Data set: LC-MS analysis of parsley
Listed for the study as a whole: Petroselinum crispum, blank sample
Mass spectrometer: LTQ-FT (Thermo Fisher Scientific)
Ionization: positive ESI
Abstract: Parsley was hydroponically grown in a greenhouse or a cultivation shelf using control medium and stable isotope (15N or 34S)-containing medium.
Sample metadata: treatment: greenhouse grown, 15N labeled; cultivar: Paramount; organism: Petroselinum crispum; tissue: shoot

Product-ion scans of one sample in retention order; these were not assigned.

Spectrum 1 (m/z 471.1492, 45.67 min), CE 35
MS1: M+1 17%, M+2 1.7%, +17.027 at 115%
<peak_mz>306.857 310.221 313.307 328.034 348.345 368.324 399.335 413.218 427.804 430.117 453.659</peak_mz>
<I>54 94 30 72 24 21 62 51 100 91 54</I>

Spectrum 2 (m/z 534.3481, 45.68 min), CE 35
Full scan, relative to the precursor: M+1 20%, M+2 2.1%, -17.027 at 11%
<peak_mz>177.094 221.031 264.980 287.107 309.078 353.070 429.132 449.058 473.156 517.166 518.188</peak_mz>
<I>3 2 3 20 3 2 3 4 3 100 74</I>

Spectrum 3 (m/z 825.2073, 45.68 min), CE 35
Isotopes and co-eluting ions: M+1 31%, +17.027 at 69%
<peak_mz>270.893 356.671 423.004 451.228 483.373 511.228 513.255 519.279 551.364 577.076 607.583 609.536 631.282 649.446 663.160 691.568 692.812 695.339 739.493 781.356 792.998 807.102</peak_mz>
<I>54 9 7 8 15 6 7 10 9 31 6 11 36 29 13 9 6 6 8 36 9 100</I>

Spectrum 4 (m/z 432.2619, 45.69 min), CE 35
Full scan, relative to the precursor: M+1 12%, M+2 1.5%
<peak_mz>271.196 279.948 356.064 396.698 397.358 398.089 415.097</peak_mz>
<I>16 2 3 6 22 100 5</I>

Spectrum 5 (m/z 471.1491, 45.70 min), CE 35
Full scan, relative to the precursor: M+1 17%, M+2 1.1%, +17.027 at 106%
<peak_mz>223.779 272.003 284.143 290.017 320.070 330.028 360.006 369.957 382.224 426.650 428.166 435.290 440.139 454.239</peak_mz>
<I>10 43 35 9 32 67 52 19 20 28 15 17 63 100</I>

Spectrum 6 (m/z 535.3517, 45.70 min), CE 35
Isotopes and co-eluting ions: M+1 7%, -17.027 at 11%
<peak_mz>287.157 449.104 517.163 518.281</peak_mz>
<I>20 4 15 100</I>

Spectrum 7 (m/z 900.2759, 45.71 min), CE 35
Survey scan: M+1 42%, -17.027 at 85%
<peak_mz>272.291 346.196 382.738 402.035 487.104 487.756 488.507 507.224 571.396 594.547 632.240 652.260 666.517 720.326 723.390 724.435 734.735 737.143 749.841 767.966 814.089 882.259</peak_mz>
<I>12 14 15 12 44 11 19 11 15 14 13 77 20 46 12 13 16 12 100 98 13 61</I>

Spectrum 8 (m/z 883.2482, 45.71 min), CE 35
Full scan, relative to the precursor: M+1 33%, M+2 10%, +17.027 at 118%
<peak_mz>271.036 301.199 433.295 471.019 473.690 548.949 549.551 605.296 635.221 682.857 707.413 719.122 721.323 748.855 751.084 787.275 794.975 805.243 838.682 839.572 850.696 864.928</peak_mz>
<I>30 65 32 35 18 25 41 21 17 32 26 29 71 25 43 23 100 40 27 26 18 25</I>

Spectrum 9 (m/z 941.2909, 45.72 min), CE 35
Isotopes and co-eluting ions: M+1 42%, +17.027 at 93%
<peak_mz>365.207 595.289 617.619 765.541 775.541 777.197 861.135 905.729 909.402 923.589</peak_mz>
<I>24 35 41 100 67 57 44 31 29 91</I>

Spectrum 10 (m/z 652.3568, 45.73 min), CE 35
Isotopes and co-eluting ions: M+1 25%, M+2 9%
<peak_mz>190.937 203.105 235.114 247.019 249.084 271.078 272.078 279.037 293.021 322.997 334.982 337.151 381.067 422.843 467.163 510.903 519.104 520.063 556.866 571.025 598.927 634.275</peak_mz>
<I>6 4 10 3 7 11 10 8 6 5 4 5 3 4 3 3 3 8 5 5 100 7</I>

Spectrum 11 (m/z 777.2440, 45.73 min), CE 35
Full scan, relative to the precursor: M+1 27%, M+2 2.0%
<peak_mz>375.041 397.368 402.935 416.060 419.759 421.434 463.210 483.224 489.227 507.060 528.765 561.009 601.423 615.415 657.253 691.344 701.087 711.480 729.198 733.287 759.143 759.818</peak_mz>
<I>17 23 17 19 25 14 29 18 19 45 14 79 77 64 28 37 17 15 17 51 100 20</I>

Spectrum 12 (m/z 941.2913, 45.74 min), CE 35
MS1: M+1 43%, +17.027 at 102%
<peak_mz>364.876 515.147 520.330 617.130 673.027 715.294 766.559 811.208 923.162</peak_mz>
<I>34 53 52 24 37 39 30 100 57</I>

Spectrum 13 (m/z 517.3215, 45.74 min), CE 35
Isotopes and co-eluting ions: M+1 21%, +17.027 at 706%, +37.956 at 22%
<peak_mz>147.059 162.984 175.051 177.063 191.023 221.051 234.979 265.125 278.809 288.844 289.921 297.104 306.888 307.983 309.100 322.762 353.070 366.904 385.056 429.155 473.159 498.951</peak_mz>
<I>23 20 14 100 27 65 25 60 25 20 16 20 14 16 49 26 48 18 27 61 85 43</I>

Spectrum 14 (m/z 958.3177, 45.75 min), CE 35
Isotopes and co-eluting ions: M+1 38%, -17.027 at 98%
<peak_mz>277.982 423.085 525.288 648.450 940.697</peak_mz>
<I>90 57 97 100 57</I>

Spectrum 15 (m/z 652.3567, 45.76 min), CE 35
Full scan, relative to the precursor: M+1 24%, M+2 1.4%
<peak_mz>191.026 203.068 234.965 248.950 271.131 272.089 278.955 293.079 323.082 334.898 337.046 367.155 381.098 467.009 511.214 520.174 554.962 556.958 570.982 598.350 599.025 634.273</peak_mz>
<I>6 4 9 8 5 5 8 6 7 5 4 4 5 3 3 5 4 6 6 13 100 7</I>

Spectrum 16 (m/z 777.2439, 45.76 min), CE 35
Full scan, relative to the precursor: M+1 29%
<peak_mz>298.993 353.177 483.474 559.388 597.122 601.816 615.345 621.261 626.771 629.357 645.412 657.127 674.318 689.547 719.633 723.401 733.101 740.457 741.480 747.494 758.153 759.390</peak_mz>
<I>8 15 10 39 20 18 67 16 10 32 9 10 23 16 12 14 16 10 18 15 13 100</I>

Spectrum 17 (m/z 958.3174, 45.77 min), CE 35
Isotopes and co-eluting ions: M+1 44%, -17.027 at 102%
<peak_mz>339.896 524.798 578.640 801.108 840.330 922.583 949.611</peak_mz>
<I>26 27 36 45 33 18 100</I>

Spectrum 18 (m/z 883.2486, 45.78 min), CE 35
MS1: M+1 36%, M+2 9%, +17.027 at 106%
<peak_mz>265.039 385.306 427.227 431.047 432.894 495.605 591.447 613.170 635.143 644.564 669.608 689.539 700.989 703.390 705.177 707.508 721.312 751.174 767.321 795.421 847.436 851.357</peak_mz>
<I>22 17 29 19 32 20 24 16 26 24 20 24 28 54 32 37 86 35 28 45 19 100</I>

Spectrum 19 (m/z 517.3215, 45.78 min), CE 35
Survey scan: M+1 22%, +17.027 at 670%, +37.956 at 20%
<peak_mz>147.105 174.984 177.041 191.046 221.074 235.036 265.104 278.894 297.262 307.044 307.886 309.047 322.807 341.167 353.142 385.172 397.120 410.977 429.260 441.123 473.217 499.203</peak_mz>
<I>18 15 100 17 59 17 54 26 20 15 17 62 22 16 27 25 24 17 66 17 77 27</I>

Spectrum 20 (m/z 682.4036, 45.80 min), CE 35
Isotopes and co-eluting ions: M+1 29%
<peak_mz>234.941 278.892 322.940 366.992 410.942 586.990 629.073</peak_mz>
<I>10 9 10 9 3 11 100</I>

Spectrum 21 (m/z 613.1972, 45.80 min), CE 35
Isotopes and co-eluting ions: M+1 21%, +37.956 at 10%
<peak_mz>264.972 430.170 436.877 451.337 537.327 553.422 569.165 576.627 595.233 598.311</peak_mz>
<I>6 15 16 15 7 17 6 11 100 6</I>

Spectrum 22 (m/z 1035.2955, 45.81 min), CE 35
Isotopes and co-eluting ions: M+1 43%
<peak_mz>675.354 855.367 991.551</peak_mz>
<I>100 95 54</I>

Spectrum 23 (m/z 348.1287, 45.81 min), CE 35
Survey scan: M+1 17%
<peak_mz>126.033 126.922 144.931 149.954 155.980 162.855 168.049 169.026 186.019 187.021 203.978 204.966 228.121 229.167 247.142 250.076 268.136 270.010 286.103 288.063 312.080 330.065</peak_mz>
<I>51 4 36 7 6 3 32 4 19 2 31 5 7 2 25 4 17 12 52 11 31 100</I>

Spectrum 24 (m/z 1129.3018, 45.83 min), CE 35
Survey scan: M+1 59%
<peak_mz>807.950</peak_mz>
<I>100</I>

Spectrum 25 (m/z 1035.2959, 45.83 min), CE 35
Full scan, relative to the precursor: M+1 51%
<peak_mz>711.536 761.492</peak_mz>
<I>72 100</I>

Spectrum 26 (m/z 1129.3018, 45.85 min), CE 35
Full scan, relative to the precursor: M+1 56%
<peak_mz>1111.400</peak_mz>
<I>100</I>

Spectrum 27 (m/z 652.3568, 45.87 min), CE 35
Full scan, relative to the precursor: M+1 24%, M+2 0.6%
<peak_mz>190.960 202.932 234.977 236.099 249.042 278.921 293.118 294.081 323.011 324.001 335.231 336.187 337.099 338.094 382.053 424.025 511.819 557.957 572.220 599.082 600.049 635.352</peak_mz>
<I>7 4 8 4 4 7 3 3 3 3 3 4 4 3 4 3 4 5 5 34 100 11</I>

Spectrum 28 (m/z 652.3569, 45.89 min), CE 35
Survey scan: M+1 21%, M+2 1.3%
<peak_mz>191.066 202.971 205.130 235.005 235.933 248.911 279.134 280.044 293.099 294.014 323.171 324.063 334.978 335.972 382.221 426.060 555.643 558.130 572.299 598.644 599.924 635.271</peak_mz>
<I>3 2 3 5 4 4 4 2 3 3 2 3 2 3 2 2 3 4 4 6 100 5</I>

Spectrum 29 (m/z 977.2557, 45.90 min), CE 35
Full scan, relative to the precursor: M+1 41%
<peak_mz>815.474 845.822 916.706</peak_mz>
<I>88 88 100</I>

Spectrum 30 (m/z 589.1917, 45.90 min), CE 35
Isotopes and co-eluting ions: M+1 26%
<peak_mz>221.189 291.119 311.168 323.197 325.131 335.124 341.044 347.255 377.316 379.101 401.374 417.031 423.229 425.243 435.153 443.387 505.281 522.726 523.363 541.046 559.109 571.282</peak_mz>
<I>12 12 54 51 5 11 8 12 25 6 9 6 18 10 7 23 6 12 20 20 100 13</I>
